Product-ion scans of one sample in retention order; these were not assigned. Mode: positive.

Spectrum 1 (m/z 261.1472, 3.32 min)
98.9762[100],160.0070[33],140.0052[26],160.0376[23],159.0330[22],99.9778[22],201.0589[17],141.0084[16],220.0569[12],244.1943[8],159.9942[7],202.1331[7],201.0730[7],85.1047[6],140.9664[6],201.0199[5],200.0306[5]

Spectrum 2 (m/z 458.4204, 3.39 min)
458.4191[100],88.1132[77],441.3180[34],423.3055[16],315.1782[12],398.2949[8],398.3161[4],324.1947[4],121.0657[3]

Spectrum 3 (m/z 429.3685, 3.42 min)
429.3708[100],59.0618[71],383.3451[28],88.1128[12],412.3497[6],295.1975[6],369.2184[4],147.0652[4]

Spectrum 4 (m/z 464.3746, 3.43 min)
464.3682[100],74.0983[40],447.0930[13],429.0860[13],207.0325[10],223.0670[7],341.0181[5],431.0898[3],428.2273[2],102.1310[2],225.0511[2]

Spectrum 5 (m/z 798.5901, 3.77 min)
391.2831[100],798.5844[17],149.0225[17],279.1584[7],167.0334[5],408.3079[4]

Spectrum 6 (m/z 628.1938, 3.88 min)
371.1014[100],628.1937[89],355.0708[83],445.1196[28],223.0637[22],281.0510[17],266.9992[17],341.0176[16],429.0891[14],593.1588[9],297.0822[7],611.1677[7],207.0318[6]

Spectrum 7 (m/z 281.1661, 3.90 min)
151.0277[100],150.0261[84],149.0225[59],281.1649[36],207.0912[22],206.0870[11],205.0846[5],122.0316[4]

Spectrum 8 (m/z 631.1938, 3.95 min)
631.1906[100],374.0991[34],373.0986[30],358.0670[26],372.0998[25],357.0674[24],356.0707[19],448.1156[15],355.0693[11],371.0993[10],223.0609[8],446.1247[8],447.1174[7],432.0841[7],596.1575[7],343.0135[7],224.0620[6],344.0164[5],283.0463[5],282.0529[5],268.9940[5],614.1744[5]

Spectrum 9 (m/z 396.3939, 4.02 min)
396.3957[100],59.0633[73],118.1258[7],379.2926[6],234.8854[5],295.2061[5],379.3237[4],284.1623[4],118.0856[3],295.1443[3]

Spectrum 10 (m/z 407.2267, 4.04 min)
407.2257[100],129.1025[66],301.1450[52],362.9717[36],136.9751[28],295.0939[25],87.0561[24],347.2935[24],390.3546[20],204.9410[17],286.9483[15],59.0628[15],128.9515[13],182.9863[12],372.2132[11],362.9264[11],164.9654[9],217.9618[9],346.9294[8],295.1152[8],155.0076[7],149.0238[7]

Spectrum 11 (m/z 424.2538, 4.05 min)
407.2301[100],182.9780[56],295.1056[54],407.3410[36],136.9721[31],239.1524[27],164.9724[20],323.2281[17],133.0866[9],407.2910[7],407.3224[6],364.1445[5],338.9971[5],71.0844[5],382.9818[4],377.1869[4],210.1449[4],89.0604[4]

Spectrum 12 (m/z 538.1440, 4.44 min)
281.0515[100],223.0628[83],538.1462[76],521.1202[52],207.0312[37],299.0615[22],297.0828[18],503.1084[12],415.0358[6]

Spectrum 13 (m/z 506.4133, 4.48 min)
506.4205[100],88.1126[61],489.3115[26],377.1868[9],116.1460[5],321.1258[5],433.2428[5],471.2143[3],433.2645[3]

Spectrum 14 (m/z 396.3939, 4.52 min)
396.3933[100],59.0627[77],338.3486[4],118.1215[3]

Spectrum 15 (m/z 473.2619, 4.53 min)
473.2617[100],413.2668[48],59.0636[9],414.2680[7],301.1460[4],195.0594[3],249.0245[2]

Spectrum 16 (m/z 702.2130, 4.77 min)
702.2124[100],371.1010[55],355.0697[50],445.1197[41],429.0883[40],341.0174[22],667.1718[16],281.0499[15],223.0629[12],297.0821[9],266.9983[9],519.1381[3],315.0925[3],207.0317[3],685.1858[3]

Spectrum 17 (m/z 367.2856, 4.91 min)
88.1129[100],89.1158[34],322.3137[6],280.0981[5]

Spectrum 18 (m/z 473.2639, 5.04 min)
473.2616[100],413.2599[41],59.0628[14],301.1391[10],415.2670[9],410.9421[6],350.8944[5],412.8987[4],414.2726[3],456.3240[3],195.0584[2],102.1310[2],429.0410[2]

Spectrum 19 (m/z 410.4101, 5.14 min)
410.4065[100],393.2900[85],149.0226[39],132.1373[39],59.0623[34],150.0261[32],151.0274[23],167.0310[8],392.2891[7],168.0365[5],169.0342[4]

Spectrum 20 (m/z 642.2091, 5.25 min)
642.2089[100],355.0693[43],371.0978[35],593.1600[25],445.1179[15],237.0757[12],281.0472[11],266.9944[10],341.0107[8],223.0616[7],281.0647[7],607.1694[5],429.0674[4],297.0828[4],207.0328[4],579.9842[4],563.8630[3],221.0862[3],607.1851[3],581.9512[3],355.0931[2],429.0939[2]

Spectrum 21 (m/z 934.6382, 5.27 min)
934.6374[100],749.4226[19],693.3619[11],527.2987[8],731.4136[7],637.2986[7],805.4869[6],581.2338[5],471.2358[5],675.3465[4],415.1736[4],619.2944[3],861.5402[2],563.2285[2],639.4246[2],583.3644[2],787.4745[2],843.5391[1],899.6009[1],917.6152[1]

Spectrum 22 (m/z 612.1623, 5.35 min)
612.1619[100],281.0508[66],355.0692[63],297.0815[43],223.0627[18],595.1356[18],207.0311[8],299.0633[7],373.0791[7],371.1004[6],266.9989[5]

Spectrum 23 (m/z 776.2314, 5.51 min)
776.2327[100],371.1014[42],355.0703[37],445.1206[25],429.0895[22],741.1951[21],503.1077[17],281.0508[17],341.0184[14],519.1358[7],297.0823[6],223.0631[6],266.9990[6],389.1111[3],415.0371[3],207.0317[2]

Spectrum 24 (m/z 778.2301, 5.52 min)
778.2321[100],743.1935[17],371.1013[16],373.0991[16],355.0701[15],357.0678[14],447.1181[11],431.0869[10],372.1014[9],505.1050[9],281.0508[8],356.0702[8],445.1190[8],341.0176[6],429.0888[6],446.1191[5],343.0164[5],430.0903[4],283.0490[4],521.1389[3],223.0632[3],503.1093[3]

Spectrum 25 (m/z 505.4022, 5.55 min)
59.0628[100],281.0396[13],417.0474[11]

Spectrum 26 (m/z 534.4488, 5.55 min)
517.3515[100],88.1121[85],475.2935[61],363.1649[40],439.1273[36],397.0500[35],307.1101[17],517.2900[14],419.2395[13],143.1159[10],478.3783[8],457.2968[8],256.2617[8],144.1145[7],499.3118[6],481.2613[5],439.1469[5],411.1080[5],144.1323[4]

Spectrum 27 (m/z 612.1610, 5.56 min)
612.1567[100],355.0677[67],281.0530[60],297.0868[29],371.0968[27],223.0640[26],595.1243[25],207.0318[16],595.1575[7],595.2440[6],595.1476[5],577.4673[4],299.0523[4],221.0858[4],373.0842[3],299.0706[3],552.0692[3]

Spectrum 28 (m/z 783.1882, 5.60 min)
504.3752[100],720.9120[80],393.3045[59]

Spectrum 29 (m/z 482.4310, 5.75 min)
59.0626[100],465.3805[70],441.2919[36],441.3103[36],212.1233[22],195.1034[18],193.0879[6],88.1169[4]

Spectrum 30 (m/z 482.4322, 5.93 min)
465.3937[100],482.4264[88],195.1021[39],441.2954[31],149.0959[27],59.0647[12],283.1623[5],283.1742[5],447.4242[5],465.4479[5]

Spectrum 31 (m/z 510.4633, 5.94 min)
510.4615[100],493.4289[42],452.3988[20],469.3262[20],59.0624[16],184.0725[11],102.1215[9],198.1189[7],409.2577[6],212.1090[6],59.0719[4],492.3604[4],492.4418[4],469.3026[4],149.0197[3],123.1192[2],89.0584[2],88.1139[2]

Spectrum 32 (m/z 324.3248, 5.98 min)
324.3256[100],149.0228[41],279.1591[26],205.0852[13],289.1599[5],149.0430[4],307.1746[2],279.0956[2],84.0797[2],241.1597[2],86.0976[2]

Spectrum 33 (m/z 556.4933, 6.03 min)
556.4962[100],88.1128[50],371.2176[15],371.2346[15],539.3959[14],89.0663[12],327.1956[9],133.0906[9],133.0814[4],59.0626[4],177.1108[3]

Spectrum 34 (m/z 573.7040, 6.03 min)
573.7030[100],279.1576[6],149.0205[2],571.9175[2],556.3997[2],529.8861[2],538.4326[1],207.1901[1]

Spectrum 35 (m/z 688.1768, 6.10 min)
688.1805[100],357.0683[25],373.0994[23],355.0703[21],371.1016[16],356.0704[11],372.1023[10],281.0508[9],431.0867[6],283.0479[6],223.0633[4],671.1532[4],297.0832[3],282.0507[3],299.0823[3],266.9989[3],225.0605[2],298.0860[2],207.0307[2],375.0797[2],430.0904[2],268.0018[2]

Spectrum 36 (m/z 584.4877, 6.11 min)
465.3947[100],584.4821[84],437.4041[37],167.1041[35],549.4464[34],185.1160[22],437.3807[17],278.2191[10],213.1061[6]

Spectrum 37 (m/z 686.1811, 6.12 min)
686.1800[100],355.0699[52],371.0986[29],281.0508[18],391.2857[17],429.0925[14],223.0638[10],297.0761[6],279.1564[6],373.0721[6],207.0297[5],149.0233[4],341.0190[4],408.3208[3],267.0017[3],447.0926[3]

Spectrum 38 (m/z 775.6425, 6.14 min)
717.5880[100],184.0725[19],775.6412[18]

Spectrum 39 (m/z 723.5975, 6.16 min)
723.5955[100],664.5226[19],540.5307[11],516.5079[1],510.5200[1]

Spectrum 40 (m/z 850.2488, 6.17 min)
850.2483[100],355.0701[49],371.1013[38],445.1203[26],815.2103[22],429.0883[20],341.0181[13],281.0509[12],503.1074[8],519.1322[6],266.9992[6],297.0829[5],223.0634[4],577.1221[4],415.0358[2]

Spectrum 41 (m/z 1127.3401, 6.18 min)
739.5690[100],1127.3448[97],740.5713[47],680.4980[18],681.4995[10]

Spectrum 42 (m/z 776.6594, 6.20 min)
718.5896[100],184.0729[14],717.5887[9]

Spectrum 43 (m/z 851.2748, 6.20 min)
355.0693[100],356.0683[85],371.0993[85],816.2146[81],372.1014[63],446.1195[49],445.1164[45],430.0862[41],341.0176[32],429.0873[32],281.0513[26],342.0179[20],504.1060[16],282.0505[15],266.9988[14],223.0633[12],520.1406[10],503.1046[10],297.0806[10],578.1253[9],267.9991[6],519.1387[6]

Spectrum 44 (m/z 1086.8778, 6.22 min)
739.5626[100],717.5771[86],1086.8643[72],740.5921[23],556.5166[19],740.5458[19],718.6118[15],739.5875[12],680.5099[9],184.0756[8],680.5375[6],680.4938[5]

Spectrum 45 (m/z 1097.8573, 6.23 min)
739.5690[100],1097.8701[27],1097.8503[11],680.5112[9],680.4869[7],739.6171[7],740.6071[6]

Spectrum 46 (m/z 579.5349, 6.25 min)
579.5302[100],301.1385[92]

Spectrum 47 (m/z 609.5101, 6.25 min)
609.5117[100],309.2443[32],592.4753[27],59.0658[27],327.2741[9],314.1463[8],295.2349[8],313.1352[6],295.2244[5],592.5095[4],277.2113[3]

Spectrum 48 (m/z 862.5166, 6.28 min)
802.4911[100],715.4590[56],532.2344[27],445.2024[12]

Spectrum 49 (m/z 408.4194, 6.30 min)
149.0229[100],391.2828[64],408.4194[53],167.0328[16],326.3440[13],279.1625[9]

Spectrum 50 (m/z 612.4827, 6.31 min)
612.4837[100],539.3915[45],269.1024[25],251.0929[15],477.3977[13],500.2409[9],521.3876[9],223.0919[6],556.3035[6],225.1129[5],287.1084[4],499.2512[3],233.0804[3],167.0352[2],444.1791[2],556.4343[2],487.0742[2],443.1550[2]

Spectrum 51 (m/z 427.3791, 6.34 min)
427.3729[100],185.1165[48],315.2429[17],410.3707[16],315.2578[14],105.0290[13],344.9857[12],139.1113[11],383.1800[11],121.0987[5],297.2531[4],119.0872[4],341.1272[3],297.2372[3],59.0649[2],203.1171[2]

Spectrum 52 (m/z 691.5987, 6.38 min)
413.2649[100],691.5902[37],301.1420[30]

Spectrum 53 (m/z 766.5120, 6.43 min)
581.5407[100],580.5343[18],625.5203[17],579.5332[14],292.2258[5]

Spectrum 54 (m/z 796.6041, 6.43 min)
796.5979[100],579.5315[90]

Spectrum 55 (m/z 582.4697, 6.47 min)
582.4720[100],565.4449[30],523.3920[24],253.1068[22],191.1065[14],235.0933[7],165.0911[7],271.1160[6],211.0941[5],547.4274[5],302.1466[5],295.1549[4],304.1545[3],580.7050[3],301.1469[3],491.3601[3],59.0644[3],505.3939[3],547.4713[3],303.1514[3],523.4226[3],580.6145[3]

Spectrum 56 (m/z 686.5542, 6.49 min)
391.2846[100],686.5535[62],523.4724[45],279.1591[34],149.0235[30],441.3251[12],413.2891[12],205.0851[9],167.0345[7],537.4837[6],408.3101[5],427.3100[4]

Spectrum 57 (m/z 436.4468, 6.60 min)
436.4504[100],391.2785[16],354.3754[16],149.0207[11],419.3080[6],377.1305[4],401.3345[3],279.1552[2],167.0246[1],167.0310[1],261.0474[1],275.1561[1],113.0601[1],419.3536[1]

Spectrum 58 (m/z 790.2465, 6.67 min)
790.2486[100],371.1013[19],355.0694[15],429.0860[14],503.1054[13],445.1198[12],741.1954[12],281.0531[9],341.0192[7],237.0790[6],755.2152[4],741.2337[3],266.9966[3],519.1429[2],297.0868[2],221.0820[2],730.4507[1],415.0312[1],223.0645[1],730.4197[1]

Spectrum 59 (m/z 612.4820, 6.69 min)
612.4748[100],549.4511[31],595.4607[17],183.1379[16],567.4756[16],195.1036[13],279.1587[10],577.4403[10],269.0993[9],521.3868[9],139.0399[8],533.4533[7],567.4509[6],465.3971[5],499.2329[5],223.0980[4],556.2875[3],549.4786[3],57.0734[3],500.2454[3],463.3938[3],251.0833[3]

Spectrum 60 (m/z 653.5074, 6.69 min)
653.5005[100],59.0623[10],636.4636[4],520.4371[4],88.1160[1]

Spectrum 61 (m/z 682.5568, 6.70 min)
682.5547[100],534.5263[48],665.4728[42],88.1143[26],552.5597[19],605.2039[13],264.2683[9],59.0633[4]

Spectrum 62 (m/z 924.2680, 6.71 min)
924.2673[100],371.1010[39],355.0699[38],429.0884[34],445.1197[26],889.2322[24],341.0182[14],281.0502[10],503.1078[6],519.1364[6],266.9985[5],223.0630[4],297.0814[3],651.1416[2],415.0369[2],221.0830[2],577.1310[2]

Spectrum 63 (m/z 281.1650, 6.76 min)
151.0276[100],150.0252[82],149.0215[59],281.1647[36],207.0890[33],206.0887[11],205.0816[11],122.0362[5],123.0374[4]

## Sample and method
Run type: standard
Material: lipid standards
Method: positive mode QTOF
Data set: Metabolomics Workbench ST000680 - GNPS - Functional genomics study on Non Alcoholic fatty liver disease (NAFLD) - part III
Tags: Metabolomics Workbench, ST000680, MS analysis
